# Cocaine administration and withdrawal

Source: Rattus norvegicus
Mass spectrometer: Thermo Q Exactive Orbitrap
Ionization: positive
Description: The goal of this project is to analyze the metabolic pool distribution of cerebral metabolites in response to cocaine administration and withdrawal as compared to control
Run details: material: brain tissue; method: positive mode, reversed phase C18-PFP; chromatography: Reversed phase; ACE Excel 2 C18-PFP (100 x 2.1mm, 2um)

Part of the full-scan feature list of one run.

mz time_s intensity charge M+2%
765.5 184 1.3e5 - -
548.6 184 1.2e5 - -
211.2 184 7.4e4 - -
829.2 184 6.5e4 - -
756.2 184 6.0e4 - -
897.1 184 5.6e4 - -
596.8 184 5.4e4 - -
760.3 184 5.4e4 - -
612.7 184 5.1e4 - -
964.6 184 4.9e4 - -
828.1 184 4.5e4 - -
864.2 184 3.9e4 - -
782.2 184 3.5e4 - -
641.9 185 7.0e4 - -
776.3 185 6.1e4 - -
778.4 185 5.9e4 - -
780.2 185 5.1e4 - -
999.4 185 4.6e4 - -
707.8 185 4.2e4 - -
931.6 185 3.9e4 - -
935.3 185 3.8e4 - -
674.9 185 3.8e4 - -
957.4 185 3.5e4 - -
550.5 185 3.5e4 - -
721.7 185 3.4e4 - -
676.2 185 3.4e4 - -
645.6 185 3.2e4 - -
641.4 185 1.2e5 - -
854.8 185 9.6e4 1 -
719.7 185 7.8e4 - -
719.0 185 7.2e4 - -
785.8 185 4.7e4 - -
179.3 185 3.3e4 - -
735.5 185 8.2e4 - -
720.0 185 7.8e4 - -
742.7 186 1.1e5 - -
718.6 186 6.4e4 - -
765.1 186 5.6e4 - -
810.5 186 4.9e4 - -
724.5 186 4.9e4 1 -
999.0 186 4.3e4 - -
626.0 186 3.4e4 - -
907.4 186 3.3e4 - -
795.4 186 9.2e4 - -
730.8 186 7.1e4 - -
780.7 186 6.6e4 1 -
867.4 186 6.5e4 1 -
931.2 186 6.1e4 1 -
821.3 186 5.9e4 - -
795.9 186 5.8e4 - -
746.9 186 5.1e4 - -
738.5 186 4.6e4 - -
779.6 186 4.6e4 - -
307.3 186 4.5e4 - -
651.6 186 4.5e4 - -
600.2 186 4.5e4 - -
625.0 186 3.2e4 - -
742.1 187 1.0e5 - -
777.2 187 7.4e4 - -
781.2 187 7.0e4 - -
750.6 187 6.7e4 - -
802.7 187 5.2e4 - -
858.2 187 4.2e4 - -
924.8 187 4.0e4 - -
893.4 187 3.8e4 - -
801.2 187 3.8e4 - -
984.1 187 3.4e4 - -
651.0 187 1.3e5 - -
702.2 187 1.2e5 1 -
764.0 187 7.5e4 - -
774.6 187 5.4e4 - -
854.1 187 5.1e4 - -
618.7 187 3.2e4 - -
877.3 187 9.9e4 - -
585.5 187 8.0e4 - -
763.3 187 7.3e4 1 -
621.5 187 6.4e4 1 -
775.4 187 6.0e4 - -
608.7 187 5.8e4 - -
819.1 187 5.7e4 - -
803.7 187 5.1e4 - -
711.4 187 4.8e4 - -
553.8 187 4.4e4 - -
853.2 187 4.1e4 - -
835.1 187 3.8e4 - -
691.3 187 3.6e4 - -
813.0 188 1.2e5 - -
975.9 188 9.2e4 - -
814.9 188 8.2e4 - -
586.9 188 6.7e4 - -
774.2 188 6.1e4 - -
750.0 188 5.8e4 - -
712.0 188 4.9e4 - -
660.3 188 4.4e4 - -
798.2 188 4.0e4 - -
614.0 188 3.4e4 - -
790.5 188 3.4e4 - -
828.9 188 1.4e5 1 -
652.1 188 7.0e4 - -
770.6 188 5.9e4 - -
784.7 188 4.7e4 - -
564.7 188 3.5e4 - -
988.7 188 3.3e4 - -
659.8 189 1.2e5 - -
267.2 189 7.4e4 - -
171.1 189 7.2e4 - -
653.3 189 6.5e4 - -
786.0 189 6.4e4 - -
822.0 189 6.2e4 - -
95.5 189 6.0e4 - -
173.1 189 5.7e4 - -
745.8 189 4.7e4 - -
855.8 189 4.7e4 - -
783.7 189 4.6e4 - -
581.3 189 4.4e4 - -
954.6 189 3.8e4 - -
670.8 189 3.5e4 - -
976.7 189 1.3e5 - -
726.8 189 1.2e5 1 -
454.9 189 1.1e5 - -
138.2 189 8.5e4 - -
968.5 189 7.1e4 1 -
785.7 189 6.8e4 - -
156.1 189 6.5e4 - -
348.1 189 6.0e4 1 -
683.5 189 5.6e4 - -
810.1 189 5.5e4 - -
306.1 189 4.6e4 - -
924.4 189 3.8e4 - -
875.4 189 3.6e4 - -
837.7 189 3.2e4 - -
649.4 189 1.0e5 - -
810.7 189 9.4e4 - -
926.3 189 8.2e4 1 -
155.1 189 5.1e4 - -
835.9 189 4.8e4 1 -
855.3 189 4.3e4 - -
638.5 189 4.2e4 - -
805.6 189 3.7e4 - -
565.2 189 3.6e4 - -
792.7 189 3.6e4 - -
797.5 189 3.3e4 - -
182.1 190 7.7e4 - -
773.3 190 5.8e4 - -
684.5 190 4.9e4 - -
209.2 190 4.5e4 - -
680.3 190 4.5e4 - -
843.7 190 3.8e4 - -
859.6 190 3.3e4 - -
623.3 190 3.2e4 - -
908.7 190 8.7e4 1 -
925.6 190 6.8e4 - -
648.5 190 5.4e4 - -
188.1 190 4.6e4 - -
707.8 190 4.3e4 - -
172.2 190 4.2e4 - -
694.7 191 1.3e5 1 -
908.5 191 7.8e4 - -
605.8 191 7.6e4 - -
751.5 191 7.0e4 - -
293.2 191 5.7e4 - -
213.1 191 4.3e4 - -
963.7 191 3.7e4 - -
664.5 191 3.2e4 - -
752.4 191 1.3e5 - -
95.9 191 1.1e5 - -
755.2 191 4.9e4 - -
689.5 191 3.6e4 - -
728.3 191 3.4e4 - -
960.1 191 1.3e5 1 -
959.3 191 1.1e5 - -
249.3 191 7.7e4 - -
894.5 191 7.5e4 - -
841.4 191 5.2e4 - -
688.2 191 4.0e4 - -
601.4 191 3.4e4 1 -
959.6 192 1.4e5 - -
981.6 192 7.4e4 - -
769.5 192 4.4e4 - -
748.7 192 4.3e4 - -
582.8 192 4.1e4 - -
747.9 192 4.0e4 - -
661.9 192 4.0e4 - -
839.4 192 4.8e4 - -
826.5 192 4.6e4 - -
603.1 192 3.8e4 - -
661.5 192 3.3e4 - -
920.5 192 3.1e4 1 -
690.3 193 4.1e4 - -
359.3 193 3.7e4 - -
982.3 193 3.5e4 - -
143.2 193 3.3e4 - -
721.3 193 8.9e4 - -
319.3 193 8.8e4 1 -
263.3 193 6.9e4 - -
880.1 193 3.8e4 1 -
968.0 193 3.6e4 - -
907.6 193 3.2e4 - -
792.0 194 1.4e5 1 -
815.6 194 1.1e5 1 -
